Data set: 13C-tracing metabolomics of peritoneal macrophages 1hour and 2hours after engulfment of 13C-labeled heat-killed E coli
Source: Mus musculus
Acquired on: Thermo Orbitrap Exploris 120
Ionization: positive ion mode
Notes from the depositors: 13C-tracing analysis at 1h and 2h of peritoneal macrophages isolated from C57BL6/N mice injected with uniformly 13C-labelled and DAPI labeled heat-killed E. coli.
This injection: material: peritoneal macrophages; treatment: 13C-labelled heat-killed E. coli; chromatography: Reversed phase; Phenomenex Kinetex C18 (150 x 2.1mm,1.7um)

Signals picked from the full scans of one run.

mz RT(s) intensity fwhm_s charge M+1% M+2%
621.945 101 1.5e5 1 - - -
78.866 101 1.5e5 1 - - -
78.914 101 1.3e5 1 - - -
718.067 101 1.3e5 1 - - -
195.123 101 1.1e5 2 - - -
92.048 101 9.8e4 1 - - -
824.097 101 9.1e4 1 - - -
232.154 101 6.5e4 2 - - -
770.734 101 5.3e4 1 - - -
706.083 102 2.0e5 1 - - -
706.226 102 1.7e5 1 - - -
181.996 102 8.7e4 4 2 27 -
618.074 102 8.4e4 1 - - -
705.796 102 7.4e4 1 - - -
192.138 102 6.5e4 2 - - -
263.935 102 5.4e4 1 - - -
122.097 102 8.1e4 6 - - -
253.118 102 7.1e4 1 - - -
229.155 102 4.7e4 1 - - -
239.149 102 5.0e5 2 1 13 -
261.131 102 1.5e5 1 - - -
256.175 102 1.3e5 1 - - -
98.016 102 8.4e4 11 - - -
68.993 103 5.7e5 9 - - -
205.097 103 4.1e5 1 - - -
188.071 103 3.0e5 1 - - -
294.861 103 1.8e5 1 3 32 -
89.008 103 6.8e4 7 - - -
300.202 103 5.6e5 1 1 9 -
283.175 103 2.7e5 1 - - -
231.170 103 1.6e5 3 - - -
99.081 103 1.1e5 2 - - -
305.157 103 1.0e5 1 - - -
142.959 103 8.6e4 13 - - -
90.526 103 1.3e6 6 - - -
314.181 103 1.2e5 1 - - -
282.910 103 8.7e4 48 - - -
89.504 103 8.3e4 3 - - -
158.961 104 7.5e5 5 - - -
135.102 104 1.0e5 1 - - -
229.137 104 8.5e4 2 - - -
191.001 104 8.5e4 2 - - -
386.874 104 6.9e4 6 - - -
344.228 104 7.0e5 1 - - -
327.201 104 1.5e5 1 - - -
265.155 104 1.3e5 1 - - -
105.016 104 9.2e4 6 - - -
105.520 104 7.5e4 6 - - -
157.084 104 6.8e4 1 - - -
174.021 104 5.4e4 5 - - -
201.008 104 2.7e5 49 - - -
358.207 104 1.5e5 1 - - -
115.076 104 7.6e4 4 - - -
225.110 104 6.3e4 1 - - -
173.001 104 6.3e4 2 - - -
359.819 104 5.7e4 2 - - -
83.060 104 5.4e4 5 - - -
388.254 104 6.7e5 1 - - -
432.280 105 5.1e5 1 - - -
245.186 105 3.1e5 1 - - -
184.485 105 1.3e5 3 - - -
425.215 105 1.2e5 4 - - -
111.023 105 1.2e5 1 - - -
140.951 105 7.4e4 52 - - -
285.894 105 7.3e4 2 - - -
355.876 105 6.3e4 5 - - -
202.043 105 9.1e4 1 - - -
130.159 105 1.2e6 2 - - -
476.307 105 3.3e5 1 - - -
227.175 105 1.5e5 1 - - -
789.575 106 5.8e5 2 - - -
789.362 106 5.4e5 2 - - -
681.813 106 4.8e5 2 - - -
789.468 106 4.6e5 2 - - -
682.087 106 4.5e5 1 - - -
833.327 106 4.0e5 2 - - -
681.770 106 3.6e5 2 - - -
833.106 106 3.5e5 1 - - -
652.214 106 2.8e5 2 - - -
681.906 106 7.9e5 2 - - -
714.424 106 7.5e5 1 - - -
714.377 106 7.1e5 1 - - -
750.045 106 6.9e5 1 - - -
714.233 106 6.7e5 2 - - -
789.626 106 5.5e5 1 - - -
750.146 106 5.4e5 2 - - -
714.281 106 5.4e5 2 - - -
681.951 106 5.1e5 2 - - -
789.257 106 4.9e5 1 - - -
750.096 106 4.9e5 2 - - -
833.161 106 4.4e5 1 - - -
833.217 106 4.3e5 2 - - -
868.683 106 4.2e5 2 - - -
789.416 106 4.1e5 2 - - -
714.569 106 2.6e5 2 - - -
625.247 106 2.2e5 2 - - -
625.288 106 2.1e5 1 - - -
937.367 106 1.9e5 2 - - -
142.962 106 1.3e5 12 - - -
714.329 106 6.7e5 1 - - -
789.310 106 6.2e5 1 - - -
652.170 106 5.7e5 1 - - -
749.995 106 5.5e5 2 - - -
710.878 106 5.3e5 2 - - -
681.996 106 4.1e5 2 - - -
652.257 106 4.1e5 1 - - -
882.345 106 3.1e5 1 - - -
652.302 106 3.0e5 1 - - -
710.694 106 3.0e5 2 - - -
652.345 106 2.8e5 1 - - -
822.857 106 2.7e5 3 - - -
744.635 106 2.3e5 2 - - -
789.733 106 2.3e5 2 - - -
111.039 106 1.8e5 7 - - -
822.910 106 7.4e5 1 - - -
189.148 106 5.6e5 2 - - -
750.246 106 5.2e5 2 - - -
833.272 106 5.1e5 2 - - -
176.143 106 4.8e5 4 - - -
710.787 106 4.6e5 2 - - -
937.180 106 4.0e5 2 - - -
882.286 106 3.8e5 3 - - -
822.962 106 3.6e5 2 - - -
714.520 106 3.4e5 2 - - -
710.832 106 3.2e5 2 - - -
625.122 106 2.9e5 2 - - -
937.243 106 2.6e5 1 - - -
710.740 106 2.1e5 1 - - -
100.510 107 8.9e5 15 - - -
171.138 107 8.9e5 2 - - -
789.521 107 6.3e5 2 - - -
749.945 107 4.9e5 2 - - -
868.402 107 4.8e5 2 - - -
919.546 107 4.0e5 1 - - -
211.130 107 3.9e5 1 - - -
679.970 107 3.7e5 1 - - -
781.715 107 3.7e5 2 - - -
682.042 107 3.4e5 2 - - -
625.207 107 3.1e5 2 - - -
781.815 107 3.1e5 2 - - -
833.384 107 2.7e5 2 - - -
919.664 107 2.5e5 3 - - -
823.120 107 2.3e5 2 - - -
744.825 107 2.2e5 1 - - -
107.518 107 1.4e5 6 - - -
781.865 107 4.7e5 2 - - -
744.538 107 3.6e5 2 - - -
781.966 107 3.1e5 2 - - -
868.459 107 2.6e5 2 - - -
711.014 107 2.1e5 2 - - -
112.519 107 1.9e5 6 - - -
113.096 107 1.8e5 2 - - -
868.627 107 6.0e5 1 - - -
744.681 107 4.5e5 2 - - -
239.175 107 2.7e5 3 - - -
781.914 107 2.4e5 3 - - -
171.099 107 2.2e5 2 - - -
750.195 107 2.1e5 2 - - -
142.960 107 2.0e5 8 - - -
119.086 107 1.5e5 9 - - -
919.604 107 4.7e5 2 - - -
363.238 107 2.9e5 3 - - -
100.011 107 2.3e5 65 - - -
98.016 107 1.4e5 6 - - -
126.972 108 3.2e5 9 - - -
868.738 108 3.1e5 3 - - -
117.960 108 2.6e5 11 - - -
171.149 108 2.5e5 58 - - -
116.524 108 2.4e5 8 - - -
119.029 108 1.7e5 6 - - -
781.663 108 1.4e5 2 - - -
112.520 108 2.7e5 2 - - -
169.122 108 1.5e5 3 - - -
167.013 108 1.8e5 12 - - -
214.141 108 1.5e5 2 - - -
209.082 108 1.3e5 3 - - -
89.009 108 1.2e5 2 - - -
184.986 109 8.4e5 5 - - -
90.507 109 7.4e5 6 - - -
156.991 109 5.2e5 3 - - -
94.045 109 4.3e5 8 - - -
154.967 109 1.9e5 59 - - -
386.874 109 1.3e5 4 - - -
204.175 109 1.1e5 3 - - -
91.006 109 9.6e4 3 - - -
99.013 109 8.9e5 12 - - -
90.005 109 2.5e5 8 - - -
107.020 109 2.0e5 6 - - -
105.016 109 1.2e5 2 - - -
98.015 109 1.2e5 3 - - -
171.993 109 8.6e4 6 - - -
77.999 109 1.3e6 12 - - -
111.969 109 6.4e5 10 - - -
396.903 109 2.8e5 11 - - -
172.006 109 2.4e5 11 - - -
184.485 109 1.7e5 8 - - -
202.159 109 1.4e5 4 - - -
105.520 109 1.1e5 3 - - -
76.039 109 9.5e4 4 - - -
174.021 109 7.9e4 5 - - -
194.116 109 7.9e4 2 - - -
111.522 109 7.2e5 3 - - -
183.986 109 3.0e5 9 - - -
181.996 109 2.2e5 6 - - -
112.528 109 2.2e5 14 - - -
285.894 109 1.8e5 8 - - -
98.016 109 1.5e5 5 - - -
277.860 109 1.4e5 7 - - -
172.133 109 1.3e5 2 - - -
235.094 109 1.2e5 4 - - -
257.168 109 1.1e5 2 - - -
197.001 109 9.1e4 7 - - -
96.961 109 8.3e4 4 - - -
102.034 110 1.3e6 13 - - -
68.993 110 1.0e6 7 - - -
152.995 110 7.3e5 10 - - -
195.993 110 5.9e5 15 - - -
99.011 110 5.2e5 9 - - -
200.996 110 4.4e5 14 - - -
130.522 110 3.6e5 4 - - -
178.991 110 2.6e5 14 - - -
122.547 110 2.0e5 6 - - -
142.962 110 1.8e5 7 - - -
166.991 110 1.0e5 7 - - -
183.982 110 9.0e4 6 - - -
241.180 110 7.4e4 10 - - -
119.536 110 4.3e5 14 - - -
139.963 110 3.7e5 12 - - -
165.983 110 1.9e5 12 - - -
185.154 110 1.6e5 2 - - -
140.951 110 1.5e5 5 - - -
318.792 110 6.6e4 4 - - -
161.970 110 5.9e4 8 - - -
172.956 110 1.4e6 12 - - -
110.519 110 9.6e5 5 - - -
115.075 110 7.9e5 1 1 8 -
403.233 110 5.1e5 19 - - -
155.991 110 3.3e5 9 - - -
109.524 110 3.2e5 9 - - -
169.977 110 2.7e5 11 - - -
131.035 110 2.3e5 2 - - -
200.000 110 1.7e5 9 - - -
100.014 110 1.4e5 46 - - -
197.037 110 1.4e5 9 - - -
273.167 110 1.4e5 2 - - -
251.185 110 1.3e5 1 - - -
320.884 110 1.3e5 2 - - -
155.987 110 1.3e5 6 - - -
137.987 110 1.1e5 3 - - -
193.504 110 8.3e4 4 - - -
119.025 110 7.5e4 5 - - -
91.009 110 6.7e4 6 - - -
224.992 110 6.0e4 28 - - -
328.915 110 8.9e5 9 - - -
180.990 110 7.9e5 8 1 19 -
167.999 110 2.9e5 9 - - -
102.536 110 1.4e5 4 - - -
284.058 110 1.4e5 2 - - -
117.530 110 1.3e5 6 - - -
185.983 110 9.1e4 7 - - -
314.850 110 8.5e4 4 - - -
177.980 110 8.0e4 3 - - -
217.180 111 1.7e5 4 - - -
137.133 111 1.3e5 2 - - -
108.023 111 1.0e5 10 - - -
170.961 111 9.0e4 7 - - -
170.488 111 5.8e4 5 - - -
113.017 111 4.5e5 5 - - -
223.181 111 1.8e5 4 - - -
326.920 111 1.3e5 6 - - -
125.964 111 1.0e5 7 - - -
354.769 111 7.1e4 4 - - -
188.979 111 6.8e4 8 - - -
223.169 111 6.0e4 8 - - -
125.536 111 5.8e4 2 - - -
373.887 111 5.8e4 4 - - -
132.976 111 5.7e4 1 - - -
287.889 111 1.2e6 9 - - -
184.986 111 1.1e6 2 - - -
305.899 111 3.4e5 8 - - -
128.951 111 1.6e5 9 - - -
97.065 111 9.3e4 2 - - -
239.111 111 7.8e4 2 - - -
395.795 111 7.4e4 2 - - -
184.115 111 7.2e4 2 - - -
101.012 111 7.0e4 3 - - -
423.295 111 6.7e4 2 - - -
300.921 111 6.2e4 4 - - -
495.720 111 5.8e4 4 - - -
339.141 111 4.9e4 1 - - -
115.076 111 6.4e5 2 - - -
115.964 111 5.7e5 7 - - -
90.007 111 5.6e5 12 - - -
138.995 111 2.4e5 10 - - -
119.029 111 1.7e5 4 - - -
303.058 111 1.6e5 11 - - -
441.246 111 1.2e5 2 - - -
239.162 111 1.2e5 3 - - -
291.195 111 1.2e5 2 - - -
133.975 111 7.9e4 7 - - -
113.518 111 7.3e4 5 - - -
209.201 111 7.3e4 4 - - -
326.937 111 4.9e4 6 - - -
68.993 112 1.1e6 2 - - -
318.887 112 4.6e5 9 - - -
187.133 112 1.1e5 2 - - -
99.015 112 7.3e4 2 - - -
246.863 112 7.0e4 6 - - -
505.749 112 6.6e4 2 - - -
172.991 112 5.8e4 5 - - -
142.991 112 5.7e4 8 - - -
215.980 112 5.7e4 8 - - -
329.919 112 5.3e4 1 - - -
132.976 112 4.9e4 5 - - -
112.520 112 3.9e5 10 - - -
359.819 112 1.7e5 9 - - -
202.126 112 5.8e4 2 - - -
254.048 112 5.7e4 2 - - -
157.006 112 5.1e4 3 - - -
202.509 112 4.9e4 4 - - -
188.201 112 1.3e6 2 1 9 -
199.169 112 4.5e5 3 1 14 -
174.953 112 4.0e5 13 - - -
345.227 112 3.0e5 3 - - -
127.112 112 2.6e5 1 - - -
143.959 112 1.0e5 5 - - -
399.146 112 7.5e4 4 - - -
167.107 112 6.6e4 6 - - -
128.107 112 6.3e4 4 - - -
141.091 112 5.5e4 10 - - -
114.073 113 7.4e5 7 - - -
246.243 113 4.4e5 2 1 17 -
196.017 113 2.6e5 9 - - -
310.162 113 2.1e5 6 2 49 -
120.026 113 9.8e4 4 - - -
182.496 113 5.0e4 2 - - -
118.528 113 1.3e6 3 - - -
119.014 113 4.4e5 12 - - -
145.122 113 3.0e5 2 - - -
141.983 113 2.4e5 9 - - -
163.991 113 1.8e5 8 - - -
385.998 113 1.3e5 1 - - -
107.071 113 7.9e4 2 - - -
354.932 113 7.5e4 18 - - -
297.056 113 6.7e4 1 - - -
156.566 113 6.2e4 2 - - -
181.014 113 5.1e4 3 - - -
185.997 113 4.8e4 5 - - -
159.969 113 1.3e6 2 - - -
127.112 113 7.5e5 2 1 12 -
185.115 113 6.2e5 2 1 11 -
140.996 113 1.4e5 11 - - -
343.212 113 1.3e5 15 - - -
330.916 113 1.1e5 10 - - -
202.016 113 1.1e5 2 - - -
224.988 113 1.0e5 31 - - -
481.982 113 9.9e4 9 - - -
150.056 113 9.1e4 2 - - -
316.891 113 7.7e4 5 - - -
133.530 113 7.6e4 7 - - -
309.227 113 6.8e4 1 - - -
98.506 113 5.7e4 2 - - -
285.066 113 5.4e4 1 - - -
111.522 113 9.6e5 9 - - -
90.507 113 9.1e5 2 - - -
163.133 113 5.1e5 2 - - -
213.983 113 1.4e5 11 - - -
157.989 113 8.7e4 7 - - -
263.058 113 7.7e4 2 - - -
288.892 113 6.5e4 4 - - -
230.175 113 6.4e4 2 - - -
508.376 113 6.2e4 3 - - -
120.526 113 5.4e4 2 - - -
175.492 113 5.1e4 5 - - -
347.013 113 5.0e4 7 - - -
217.957 113 4.9e4 6 - - -
179.107 113 4.8e4 8 - - -
184.986 114 1.1e6 8 1 8 41
156.991 114 7.1e5 7 1 6 48
207.159 114 1.3e5 2 - - -
252.973 114 9.1e4 6 - - -
207.186 114 8.7e4 6 - - -
229.141 114 7.9e4 4 - - -
250.973 114 6.7e4 8 - - -
213.946 114 6.6e4 1 - - -
149.988 114 6.0e4 4 - - -
332.911 114 5.0e4 2 - - -
227.128 114 5.0e4 3 - - -
119.515 114 4.8e4 9 - - -
443.256 114 4.8e4 2 - - -
193.930 114 4.7e4 5 - - -
139.988 114 6.1e5 11 - - -
327.217 114 4.5e5 2 1 20 -
367.209 114 2.5e5 2 1 18 -
115.075 114 2.5e5 2 - - -
349.259 114 1.9e5 3 - - -
222.606 114 1.6e5 2 - - -
224.012 114 1.4e5 10 - - -
129.536 114 1.2e5 9 - - -
289.889 114 1.1e5 9 - - -
